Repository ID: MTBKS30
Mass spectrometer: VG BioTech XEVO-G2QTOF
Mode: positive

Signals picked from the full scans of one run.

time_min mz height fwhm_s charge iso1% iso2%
0.97 307.081 5.0e2 1 - - -
0.97 303.063 4.8e2 1 - - -
0.97 245.059 3.6e2 1 - - -
0.97 541.144 3.6e2 0 - - -
0.97 495.012 6.8e2 2 - - -
0.97 576.101 5.8e2 1 - - -
0.97 130.085 4.8e2 4 - - -
0.97 758.116 3.6e2 2 - - -
0.97 351.071 3.2e2 1 - - -
0.97 650.202 5.7e2 2 1 24 -
0.97 139.039 4.2e2 1 - - -
0.97 159.072 3.4e2 1 - - -
0.97 664.115 5.6e2 2 - - -
0.97 571.187 5.5e2 2 - - -
0.98 263.012 6.0e2 2 - - -
0.98 134.047 5.3e2 1 - - -
0.98 411.163 5.1e2 1 - - -
0.98 147.065 4.7e2 1 - - -
0.98 324.012 4.3e2 1 - - -
0.98 517.008 3.3e2 1 - - -
0.98 160.108 4.5e2 1 - - -
0.98 322.969 3.8e2 1 - - -
0.98 290.080 3.7e2 2 - - -
0.98 277.934 4.7e2 1 - - -
0.98 368.004 4.0e2 2 - - -
0.98 348.042 3.8e2 2 - - -
0.98 531.060 3.5e2 1 - - -
0.99 277.970 7.5e2 1 - - -
0.99 347.147 4.7e2 1 - - -
0.99 319.211 4.5e2 1 - - -
0.99 321.958 4.3e2 2 - - -
0.99 442.962 3.4e2 2 - - -
1.00 307.082 4.3e2 1 - - -
1.00 495.024 4.2e2 1 - - -
1.00 181.046 3.7e2 3 - - -
1.00 100.041 4.6e2 1 - - -
1.00 405.010 8.5e2 3 - - -
1.00 605.028 3.8e2 3 - - -
1.00 381.210 7.6e2 1 - - -
1.00 345.129 3.1e2 1 - - -
1.01 303.066 4.3e2 3 - - -
1.01 307.087 3.6e2 1 - - -
1.01 134.045 4.5e2 1 - - -
1.01 205.947 4.1e2 1 - - -
1.01 664.117 3.8e2 2 - - -
1.01 111.079 3.4e2 2 - - -
1.01 226.066 3.4e2 1 - - -
1.01 365.099 3.2e2 1 - - -
1.02 233.055 8.1e2 1 - - -
1.02 98.987 5.6e2 1 - - -
1.02 226.077 3.3e2 1 - - -
1.02 396.034 4.6e2 1 - - -
1.02 495.002 3.4e2 1 - - -
1.02 321.971 3.6e2 1 - - -
1.03 307.084 3.0e2 1 - - -
1.03 116.067 5.0e2 1 - - -
1.03 363.974 3.2e2 1 - - -
1.03 233.052 3.9e2 1 - - -
1.03 261.043 3.3e2 1 - - -
1.03 277.976 6.3e2 1 - - -
1.04 310.094 8.1e2 1 - - -
1.04 307.080 4.2e2 1 - - -
1.04 396.027 3.4e2 2 - - -
1.04 310.099 4.2e2 2 - - -
1.05 310.086 6.0e2 1 - - -
1.05 405.002 5.6e2 2 - - -
1.05 383.077 4.2e2 2 - - -
1.05 263.014 4.5e2 3 - - -
1.05 261.037 3.4e2 2 - - -
1.05 233.057 8.1e2 3 - - -
1.05 405.008 6.1e2 3 - - -
1.05 263.019 4.4e2 4 - - -
1.08 363.963 3.2e2 2 - - -
1.08 159.945 3.1e2 3 - - -
1.08 277.936 8.3e2 4 1 17 -
1.08 162.018 3.5e2 2 - - -
1.09 98.984 8.4e2 4 - - -
1.09 177.954 3.2e2 3 - - -
1.09 128.110 4.2e2 1 - - -
1.10 246.100 4.9e2 1 - - -
1.10 310.089 6.1e2 2 - - -
1.10 130.047 5.6e2 2 - - -
1.10 202.954 4.6e2 1 - - -
1.10 113.965 3.3e2 4 - - -
1.11 302.065 4.2e2 1 - - -
1.11 321.963 8.5e2 2 - - -
1.11 231.967 3.6e2 1 - - -
1.11 158.960 3.1e2 2 - - -
1.11 142.089 3.9e2 1 - - -
1.11 277.935 8.1e2 3 - - -
1.11 233.058 6.0e2 2 - - -
1.11 229.973 4.4e2 2 - - -
1.11 98.980 3.6e2 1 - - -
1.12 405.014 5.1e2 2 - - -
1.12 230.987 4.3e2 3 1 17 -
1.12 381.081 5.1e2 1 - - -
1.12 405.008 4.2e2 1 - - -
1.12 139.005 3.2e2 1 - - -
1.13 89.023 4.4e2 2 - - -
1.13 202.945 3.5e2 2 - - -
1.13 172.061 3.3e2 1 - - -
1.14 130.052 4.4e2 1 - - -
1.14 244.080 3.2e2 1 - - -
1.14 175.019 4.4e2 1 - - -
1.14 246.095 3.6e2 1 - - -
1.14 116.069 3.1e2 1 - - -
1.15 335.975 4.8e2 3 - - -
1.15 363.971 4.0e2 1 - - -
1.15 381.080 4.4e2 4 - - -
1.15 139.000 7.6e2 1 - - -
1.15 113.962 4.3e2 2 - - -
1.16 244.084 4.1e2 1 - - -
1.16 277.939 5.7e2 1 - - -
1.16 85.028 3.4e2 1 - - -
1.17 142.086 4.1e2 3 - - -
1.17 229.950 3.9e2 2 - - -
1.17 175.024 7.2e2 4 - - -
1.17 310.092 5.1e2 2 - - -
1.17 162.023 4.0e2 1 - - -
1.17 363.971 3.4e2 1 - - -
1.17 246.098 3.3e2 1 - - -
1.17 158.962 4.3e2 3 - - -
1.17 246.093 4.1e2 1 - - -
1.18 131.034 5.0e2 3 - - -
1.18 263.955 4.6e2 1 - - -
1.18 130.050 6.5e2 1 - - -
1.18 233.061 4.5e2 1 - - -
1.19 229.954 4.3e2 2 - - -
1.19 111.009 6.0e2 1 - - -
1.19 202.953 7.9e2 2 - - -
1.19 393.986 3.1e2 1 - - -
1.19 205.952 3.7e2 1 - - -
1.20 131.035 3.1e2 1 - - -
1.20 233.057 4.2e2 2 - - -
1.20 113.962 3.1e2 2 - - -
1.21 72.081 6.4e2 3 - - -
1.21 95.014 4.8e2 1 - - -
1.21 174.075 5.1e2 4 - - -
1.21 147.028 4.6e2 2 - - -
1.21 113.967 3.1e2 1 - - -
1.21 98.980 4.2e2 1 - - -
1.22 130.966 4.3e2 1 - - -
1.22 116.073 3.4e2 1 - - -
1.22 130.089 3.2e2 1 - - -
1.22 309.099 6.0e2 1 - - -
1.22 230.992 4.4e2 2 - - -
1.22 335.980 3.7e2 2 - - -
1.22 111.007 6.7e2 4 - - -
1.22 98.984 5.4e2 6 - - -
1.22 130.084 4.8e2 1 - - -
1.23 202.946 5.9e2 1 - - -
1.23 84.044 3.3e2 2 - - -
1.23 175.023 5.1e2 2 - - -
1.23 393.979 4.1e2 0 - - -
1.23 233.061 3.9e2 3 - - -
1.24 335.941 5.2e2 3 - - -
1.24 263.957 5.9e2 2 - - -
1.24 158.958 4.2e2 1 - - -
1.24 230.982 3.8e2 1 - - -
1.24 130.086 8.3e2 2 - - -
1.24 309.088 4.4e2 1 - - -
1.25 202.951 7.8e2 7 - - -
1.25 130.966 4.6e2 3 - - -
1.25 393.979 3.6e2 1 - - -
1.26 230.987 4.4e2 1 - - -
1.26 147.032 3.7e2 1 - - -
1.26 335.936 4.2e2 2 - - -
1.26 263.954 4.0e2 2 - - -
1.26 310.091 5.7e2 1 - - -
1.27 158.963 5.6e2 1 - - -
1.27 335.942 5.5e2 1 - - -
1.27 230.991 4.5e2 1 - - -
1.27 246.094 3.2e2 1 - - -
1.27 141.958 6.8e2 4 - - -
1.27 393.984 3.4e2 1 - - -
1.28 128.951 5.3e2 4 - - -
1.28 263.958 4.4e2 1 - - -
1.29 158.961 6.8e2 4 - - -
1.29 147.029 4.1e2 2 - - -
1.29 381.086 3.2e2 1 - - -
1.29 129.110 6.6e2 3 - - -
1.29 148.060 4.0e2 1 - - -
1.29 150.062 3.3e2 1 - - -
1.30 100.040 4.1e2 1 - - -
1.30 162.020 6.9e2 1 - - -
1.31 348.068 3.2e2 2 1 25 -
1.31 300.055 4.7e2 1 - - -
1.31 129.114 4.1e2 1 - - -
1.32 310.097 7.9e2 2 - - -
1.32 230.987 3.8e2 1 - - -
1.32 133.035 3.1e2 1 - - -
1.33 300.048 6.2e2 1 1 18 -
1.33 130.046 3.4e2 2 - - -
1.33 264.111 4.5e2 1 - - -
1.33 245.075 4.0e2 1 - - -
1.33 102.054 3.7e2 4 - - -
1.33 335.942 3.5e2 1 - - -
1.33 133.031 5.2e2 4 - - -
1.33 523.175 5.3e2 2 - - -
1.33 100.039 6.8e2 5 - - -
1.33 523.184 6.7e2 1 - - -
1.33 442.161 5.7e2 3 - - -
1.33 148.059 5.2e2 2 - - -
1.33 202.952 4.3e2 1 - - -
1.34 302.065 5.5e2 1 - - -
1.34 226.071 6.8e2 3 - - -
1.34 234.062 3.6e2 1 - - -
1.34 523.193 3.3e2 2 - - -
1.34 230.991 3.2e2 1 - - -
1.34 323.975 3.4e2 1 - - -
1.35 150.063 5.5e2 1 - - -
1.35 246.102 7.1e2 1 - - -
1.35 523.167 6.2e2 1 - - -
1.35 305.967 3.3e2 1 - - -
1.35 345.131 3.8e2 2 1 24 -
1.35 442.142 3.1e2 1 - - -
1.36 181.042 4.0e2 1 - - -
1.36 226.077 4.1e2 1 - - -
1.36 100.036 3.4e2 1 - - -
1.36 335.940 3.3e2 1 - - -
1.37 148.063 3.1e2 1 - - -
1.37 345.139 3.1e2 3 - - -
1.37 226.070 4.0e2 2 - - -
1.37 346.050 3.9e2 1 - - -
1.37 290.082 3.7e2 4 - - -
1.37 233.982 3.2e2 2 - - -
1.38 291.069 4.0e2 1 - - -
1.38 245.060 3.9e2 2 - - -
1.38 102.054 3.3e2 1 - - -
1.38 130.966 3.4e2 1 - - -
1.39 130.050 6.2e2 3 - - -
1.39 571.195 4.6e2 2 1 22 -
1.39 148.060 4.4e2 3 - - -
1.39 311.093 5.4e2 3 - - -
1.39 615.176 3.1e2 1 1 38 -
1.40 290.077 4.1e2 1 - - -
1.40 335.943 3.1e2 1 - - -
1.40 141.959 6.8e2 2 - - -
1.40 202.950 4.7e2 1 - - -
1.41 571.177 3.5e2 2 - - -
1.41 426.007 3.2e2 1 - - -
1.41 291.068 3.7e2 2 - - -
1.41 148.063 3.4e2 1 - - -
1.41 181.046 3.4e2 1 - - -
1.42 382.019 3.1e2 1 - - -
1.42 230.988 3.1e2 1 - - -
1.42 571.190 7.9e2 1 - - -
1.42 265.111 4.5e2 3 - - -
1.42 130.966 3.1e2 1 - - -
1.42 128.106 3.6e2 2 - - -
1.43 247.101 4.2e2 2 - - -
1.43 571.201 3.9e2 2 - - -
1.43 580.116 3.2e2 2 - - -
1.43 303.061 3.1e2 2 - - -
1.44 148.060 3.7e2 2 - - -
1.44 265.104 3.3e2 2 - - -
1.44 317.019 3.5e2 2 - - -
1.44 247.105 4.7e2 0 - - -
1.44 147.030 3.8e2 1 - - -
1.44 158.957 3.2e2 1 - - -
1.45 444.167 4.6e2 1 1 18 -
1.45 233.984 4.2e2 1 - - -
1.45 335.943 3.8e2 2 - - -
1.45 102.054 4.7e2 3 - - -
1.45 426.003 3.6e2 1 - - -
1.45 158.961 5.1e2 2 - - -
1.45 437.979 3.6e2 1 - - -
1.45 317.014 3.4e2 1 - - -
1.45 147.026 4.1e2 1 - - -
1.46 382.018 4.8e2 2 - - -
1.46 310.094 8.4e2 1 - - -
1.46 247.101 4.2e2 2 - - -
1.47 426.009 3.2e2 1 - - -
1.47 233.060 3.1e2 1 - - -
1.48 230.991 4.2e2 2 - - -
1.48 202.954 3.2e2 1 - - -
1.48 347.145 4.1e2 1 - - -
1.48 335.941 5.1e2 2 - - -
1.48 382.026 3.6e2 1 - - -
1.49 175.024 4.8e2 1 - - -
1.50 230.986 4.2e2 1 - - -
1.50 202.951 3.3e2 1 - - -
1.50 437.973 7.1e2 2 - - -
1.51 263.955 6.9e2 3 - - -
1.51 158.959 5.7e2 1 - - -
1.51 291.952 3.2e2 1 - - -
1.51 175.024 5.5e2 1 - - -
1.52 230.990 4.9e2 1 - - -
1.52 438.974 4.6e2 2 - - -
1.52 310.090 3.5e2 1 - - -
1.52 438.986 3.7e2 1 - - -
1.52 130.966 3.6e2 4 - - -
1.52 158.963 6.5e2 1 - - -
1.53 335.941 6.8e2 4 1 18 -
1.53 201.957 3.8e2 3 - - -
1.53 202.955 4.8e2 1 - - -
1.53 309.089 4.4e2 2 - - -
1.54 202.952 4.7e2 1 - - -
1.54 393.984 7.9e2 1 - - -
1.54 202.947 3.4e2 1 - - -
1.55 230.993 4.3e2 1 - - -
1.56 263.951 3.6e2 1 - - -
1.56 393.971 3.3e2 1 - - -
1.56 246.102 3.4e2 3 - - -
1.60 160.107 4.6e2 6 - - -
1.63 128.953 3.2e2 2 - - -
1.64 130.966 5.8e2 8 - - -
1.64 202.951 5.7e2 5 - - -
1.64 141.962 5.1e2 1 - - -
1.65 130.052 5.6e2 1 - - -
1.65 157.014 3.4e2 3 - - -
1.66 148.060 3.0e2 2 - - -
1.69 128.951 6.0e2 2 - - -
1.69 148.059 3.5e2 4 - - -
1.70 190.072 3.3e2 2 - - -
1.70 202.952 5.4e2 6 - - -
1.70 121.066 3.2e2 2 - - -
1.71 228.123 3.9e2 1 - - -
1.71 144.127 3.2e2 2 - - -
1.72 172.060 3.3e2 1 - - -
1.73 228.119 5.8e2 2 - - -
1.73 190.071 3.8e2 1 - - -
1.73 309.098 3.1e2 2 - - -
1.74 144.129 4.8e2 2 - - -
1.74 182.077 6.1e2 1 - - -
1.74 111.080 4.1e2 3 - - -
1.74 381.213 4.0e2 1 - - -
1.74 113.963 3.1e2 2 - - -
1.75 381.204 4.6e2 2 - - -
1.76 157.014 3.1e2 2 - - -
1.77 229.130 3.9e2 2 - - -
1.78 213.978 3.6e2 2 - - -
1.78 116.070 4.0e2 1 - - -
1.78 138.090 6.3e2 1 - - -
1.78 136.076 5.6e2 2 - - -
1.78 139.001 3.3e2 1 - - -
1.79 202.952 4.9e2 3 - - -
1.81 130.966 5.9e2 3 - - -
1.82 122.069 3.1e2 2 - - -
1.82 268.109 5.3e2 1 - - -
1.83 271.037 4.2e2 1 - - -
1.84 155.544 7.7e2 1 - - -
1.84 147.558 4.1e2 2 - - -
1.84 308.197 4.0e2 3 - - -
1.84 171.115 3.3e2 2 - - -
1.85 271.037 7.5e2 2 - - -
1.85 171.112 4.2e2 2 - - -
1.85 136.061 4.1e2 3 - - -
1.85 185.983 3.6e2 2 - - -
1.85 198.150 3.5e2 2 - - -
1.85 242.033 3.6e2 1 - - -
1.85 226.042 7.2e2 1 - - -
1.86 270.028 6.6e2 3 - - -
1.86 258.032 4.1e2 1 - - -
1.86 155.546 8.0e2 3 2 24 -
1.86 200.133 3.2e2 1 - - -
1.86 147.561 5.1e2 2 - - -
1.86 242.036 4.1e2 1 - - -
1.86 202.987 4.8e2 4 - - -
1.87 152.057 4.6e2 2 - - -
1.87 147.558 3.3e2 1 - - -
1.87 307.089 3.3e2 1 - - -
1.88 130.050 3.3e2 1 - - -
1.88 185.985 3.2e2 1 - - -
1.88 133.105 6.9e2 3 - - -
1.88 202.990 4.7e2 1 - - -
1.88 270.027 3.6e2 1 - - -
1.89 308.086 6.1e2 1 - - -
1.89 226.036 3.2e2 1 - - -
1.89 202.987 3.7e2 1 - - -
1.89 202.949 3.3e2 2 - - -
1.90 202.953 4.2e2 1 - - -
1.90 355.110 4.9e2 1 - - -
1.91 307.079 4.2e2 2 - - -
1.91 201.132 3.1e2 1 - - -
1.92 355.104 8.3e2 1 - - -
1.92 141.958 6.0e2 3 - - -
1.92 307.083 4.1e2 2 - - -
1.92 284.100 5.9e2 1 - - -
1.92 202.949 4.9e2 1 - - -
1.93 128.951 5.0e2 2 - - -
1.93 169.977 3.1e2 2 - - -
1.93 137.046 5.2e2 2 - - -
1.93 186.076 3.5e2 2 - - -
1.93 198.150 3.1e2 1 - - -
1.94 284.096 4.2e2 1 - - -
1.94 391.129 3.6e2 3 - - -
1.94 353.087 4.3e2 1 - - -
1.94 182.985 3.4e2 1 - - -
1.95 202.952 5.2e2 3 - - -
1.95 193.075 3.3e2 1 - - -
1.96 411.067 5.0e2 2 - - -
1.96 337.093 3.5e2 1 - - -
1.96 141.960 4.6e2 3 - - -
1.97 188.092 6.1e2 4 - - -
1.97 353.089 3.8e2 2 - - -
1.97 164.041 4.4e2 2 - - -
1.98 202.948 4.5e2 1 - - -
1.98 308.094 6.8e2 1 - - -
1.98 337.089 3.2e2 2 - - -
